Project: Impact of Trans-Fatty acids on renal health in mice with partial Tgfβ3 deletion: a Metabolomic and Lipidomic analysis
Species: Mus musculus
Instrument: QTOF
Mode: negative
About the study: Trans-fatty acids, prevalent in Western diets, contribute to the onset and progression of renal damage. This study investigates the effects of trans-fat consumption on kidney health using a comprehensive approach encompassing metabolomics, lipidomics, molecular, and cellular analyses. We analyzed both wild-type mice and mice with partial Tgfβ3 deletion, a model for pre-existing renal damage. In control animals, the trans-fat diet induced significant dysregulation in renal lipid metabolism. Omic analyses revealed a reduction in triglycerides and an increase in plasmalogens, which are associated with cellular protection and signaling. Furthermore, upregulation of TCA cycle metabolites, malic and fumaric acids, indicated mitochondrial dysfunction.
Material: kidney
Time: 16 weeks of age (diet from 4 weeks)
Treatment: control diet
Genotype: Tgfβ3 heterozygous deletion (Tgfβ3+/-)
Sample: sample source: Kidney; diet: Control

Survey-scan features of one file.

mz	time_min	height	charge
666.060	1.66	1.7e4	1
353.201	1.70	4.3e4	1
397.227	1.75	2.2e4	1
441.253	1.76	9.9e3	1
319.228	1.76	4.4e3	1
311.169	1.78	1.1e5	1
485.279	1.80	4.8e3	1
325.185	1.81	1.4e5	1
297.244	1.81	8.7e3	1
293.180	1.96	6.7e4	1
450.263	2.06	5.7e3	1
555.273	2.06	5.4e3	1
507.273	2.08	5.4e3	1
326.188	2.11	2.5e4	-
327.233	2.16	6.2e3	-
476.279	2.18	1.2e4	1
500.279	2.20	8.2e4	1
612.331	2.20	2.9e4	1
303.233	2.20	1.0e4	1
528.310	2.21	4.4e3	1
588.331	2.23	3.1e4	1
337.206	2.26	2.2e4	1
544.268	2.28	5.6e3	1
524.279	2.31	1.2e5	1
592.265	2.31	4.7e3	1
476.279	2.35	2.2e4	1
500.279	2.36	1.1e5	1
568.266	2.36	5.7e3	1
381.232	2.40	1.2e4	1
452.279	2.41	1.4e4	1
564.331	2.43	4.5e4	1
504.310	2.45	7.6e3	1
712.404	2.46	5.0e3	1
425.258	2.48	6.4e3	1
483.273	2.51	2.3e4	1
329.030	2.51	6.1e3	-
339.201	2.55	6.6e4	1
590.345	2.56	4.3e3	1
568.326	2.58	6.2e3	1
509.289	2.58	5.0e3	1
